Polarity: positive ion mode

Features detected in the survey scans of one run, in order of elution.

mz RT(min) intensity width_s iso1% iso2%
140.958 12.74 1.3e1 4 - -
196.003 12.74 9.1e0 8 - -
241.893 12.74 2.8e1 12 - -
101.511 12.74 1.1e1 7 - -
163.998 12.74 8.1e0 6 - -
600.441 12.74 5.1e0 4 - -
407.345 12.75 1.1e1 5 - -
201.012 12.75 1.1e1 4 - -
110.023 12.76 3.5e1 16 - -
429.331 12.76 2.6e1 10 - -
102.509 12.76 7.1e0 12 - -
186.983 12.77 3.2e1 5 - -
110.020 12.77 3.0e1 6 - -
165.992 12.77 2.1e1 9 - -
149.997 12.77 6.1e0 5 - -
140.480 12.77 4.1e0 3 - -
112.521 12.78 2.5e1 18 - -
108.972 12.78 6.1e0 6 - -
114.981 12.78 5.1e0 4 - -
337.280 12.79 3.4e1 11 - -
145.963 12.79 2.4e1 11 - -
125.970 12.79 8.1e0 3 - -
114.017 12.79 5.8e0 4 - -
284.936 12.79 1.3e1 3 - -
474.375 12.79 8.1e0 3 - -
112.494 12.79 5.9e0 6 - -
102.097 12.80 1.1e1 3 - -
109.026 12.80 5.1e0 4 - -
143.967 12.81 4.2e1 28 - -
140.996 12.81 3.4e1 5 - -
144.987 12.81 1.2e1 5 - -
156.999 12.81 9.1e0 5 - -
102.134 12.81 5.8e0 3 - -
100.966 12.83 6.1e0 6 - -
242.896 12.83 5.1e0 6 - -
141.005 12.85 2.7e1 6 - -
185.996 12.86 8.1e0 4 - -
474.368 12.86 6.1e0 4 - -
109.028 12.86 4.1e0 5 - -
139.031 12.87 6.1e0 4 - -
213.891 12.87 4.1e0 5 - -
113.970 12.88 3.7e1 26 - -
241.890 12.88 2.5e1 4 - -
101.075 12.88 1.6e1 12 - -
128.956 12.88 1.3e1 15 - -
149.034 12.89 9.1e0 9 - -
163.996 12.89 9.0e0 4 - -
314.920 12.89 5.1e0 5 - -
184.991 12.90 4.2e1 4 - -
140.960 12.90 1.6e1 4 - -
101.514 12.90 1.1e1 6 - -
178.998 12.90 7.7e0 4 - -
128.960 12.91 1.7e1 3 - -
575.420 12.92 5.1e0 3 - -
103.966 12.92 4.1e0 5 - -
117.967 12.93 1.3e1 6 - -
112.973 12.93 6.6e0 5 - -
112.328 12.93 4.1e0 5 - -
114.020 12.94 8.1e0 5 - -
102.134 12.94 7.1e0 6 - -
130.977 12.94 7.1e0 7 - -
124.958 12.94 6.4e0 2 - -
223.995 12.95 2.7e1 7 - -
112.521 12.95 2.7e1 5 - -
108.024 12.95 6.1e0 3 - -
142.999 12.96 1.3e1 3 - -
107.073 12.96 4.6e0 5 - -
146.990 12.96 1.0e1 3 - -
110.526 12.96 8.1e0 4 - -
158.013 12.97 7.5e0 5 - -
158.967 12.98 3.1e1 4 - -
108.968 12.98 6.1e0 3 - -
241.895 12.99 2.6e1 6 - -
243.896 13.00 2.8e1 10 - -
100.017 13.00 2.0e1 17 - -
117.965 13.00 1.3e1 5 - -
102.095 13.00 1.1e1 5 - -
111.965 13.01 4.1e0 2 - -
482.416 13.01 4.1e0 6 - -
109.975 13.02 4.1e0 2 - -
158.975 13.03 2.4e1 4 - -
364.366 13.03 6.1e0 5 - -
363.317 13.04 9.1e0 3 - -
195.993 13.04 8.7e0 4 - -
102.512 13.04 7.1e0 5 - -
112.973 13.06 7.8e0 5 - -
252.888 13.06 4.1e0 3 - -
115.971 13.06 3.5e1 28 - -
108.525 13.06 4.1e0 4 - -
101.969 13.07 1.0e1 4 - -
108.963 13.07 8.1e0 2 - -
110.522 13.07 6.1e0 5 - -
108.029 13.07 4.1e0 4 - -
750.617 13.07 3.0e0 6 - -
102.096 13.08 1.1e1 5 - -
128.952 13.08 1.0e1 4 - -
213.893 13.08 6.1e0 4 - -
394.353 13.08 4.2e0 5 - -
186.988 13.09 3.2e1 3 - -
140.962 13.10 1.6e1 9 - -
341.270 13.10 9.1e0 5 - -
126.972 13.11 6.0e0 5 - -
181.983 13.11 4.1e0 3 - -
154.980 13.12 2.9e1 3 - -
142.995 13.12 1.9e1 5 - -
385.319 13.12 6.1e0 4 - -
486.376 13.12 4.1e0 6 - -
225.001 13.12 7.1e0 4 - -
165.995 13.13 2.4e1 12 - -
137.965 13.13 1.1e1 5 - -
531.396 13.13 9.0e0 4 - -
112.967 13.13 8.4e0 3 - -
166.995 13.13 6.1e0 3 - -
196.010 13.14 9.1e0 4 - -
429.328 13.14 6.1e0 5 - -
141.000 13.16 3.2e1 13 - -
125.968 13.17 1.3e1 9 - -
101.977 13.17 7.1e0 2 - -
435.265 13.17 5.1e0 4 - -
223.994 13.17 2.9e1 10 - -
185.992 13.17 9.1e0 7 - -
145.961 13.18 2.7e1 5 - -
244.895 13.18 7.1e0 4 - -
256.923 13.20 1.2e1 4 - -
196.000 13.20 1.0e1 6 - -
149.032 13.20 8.1e0 7 - -
108.024 13.20 7.1e0 7 - -
213.907 13.20 6.1e0 3 - -
156.998 13.21 1.3e1 4 - -
137.979 13.21 8.1e0 2 - -
417.243 13.21 7.6e0 4 - -
337.283 13.22 3.2e1 15 - -
126.972 13.22 8.1e0 3 - -
319.293 13.22 6.1e0 4 - -
272.900 13.22 4.1e0 4 - -
115.967 13.23 2.2e1 4 - -
531.388 13.23 7.1e0 3 - -
150.001 13.23 5.1e0 5 - -
169.971 13.23 4.1e0 7 - -
113.022 13.24 2.6e1 11 - -
483.282 13.24 1.3e1 3 - -
128.957 13.24 1.2e1 15 - -
110.023 13.25 3.3e1 22 - -
117.964 13.25 1.2e1 8 - -
140.999 13.26 3.7e1 6 - -
158.968 13.26 2.3e1 5 - -
270.103 13.26 1.1e1 4 - -
111.814 13.26 5.1e0 4 - -
147.954 13.26 5.1e0 4 - -
101.075 13.28 1.7e1 10 - -
113.522 13.28 1.0e1 4 - -
100.965 13.28 8.1e0 4 - -
101.017 13.29 1.1e1 2 - -
101.513 13.29 1.0e1 3 - -
447.258 13.30 2.9e1 8 48 -
241.895 13.30 2.4e1 4 - -
178.998 13.30 1.6e1 3 - -
114.019 13.30 8.6e0 5 - -
160.983 13.30 4.1e0 4 - -
153.960 13.31 1.1e1 6 - -
300.990 13.31 6.1e0 5 - -
290.617 13.32 1.1e1 6 - -
531.387 13.32 8.1e0 4 - -
101.012 13.33 8.9e0 5 - -
271.098 13.33 6.1e0 3 - -
263.235 13.33 5.1e0 4 - -
137.970 13.34 1.4e1 3 - -
243.897 13.35 3.3e1 14 - -
113.017 13.35 3.0e1 4 - -
447.268 13.35 2.8e1 13 - -
154.968 13.35 2.0e1 6 - -
337.281 13.36 2.9e1 9 - -
186.985 13.36 2.6e1 7 - -
541.199 13.36 1.2e1 5 - -
108.971 13.36 8.1e0 9 - -
113.968 13.37 2.9e1 5 - -
509.295 13.37 9.1e0 5 - -
196.001 13.39 9.1e0 4 - -
108.027 13.39 4.1e0 5 - -
241.891 13.40 2.5e1 7 - -
111.975 13.40 7.1e0 4 - -
101.077 13.41 1.9e1 8 - -
110.525 13.41 5.1e0 3 - -
245.891 13.43 1.9e1 6 - -
483.281 13.43 1.5e1 4 - -
130.974 13.43 6.3e0 7 - -
141.000 13.44 3.9e1 9 - -
473.270 13.44 5.1e0 4 - -
130.979 13.44 4.1e0 3 - -
117.966 13.45 1.5e1 16 - -
313.266 13.45 6.1e0 6 - -
138.976 13.46 1.6e1 4 - -
128.970 13.47 5.1e0 5 - -
452.407 13.47 4.1e0 5 - -
243.896 13.49 3.7e1 9 - -
112.522 13.49 3.4e1 40 - -
113.020 13.49 3.4e1 21 - -
100.016 13.49 1.9e1 11 - -
165.995 13.50 2.3e1 13 - -
539.217 13.50 2.0e1 8 - -
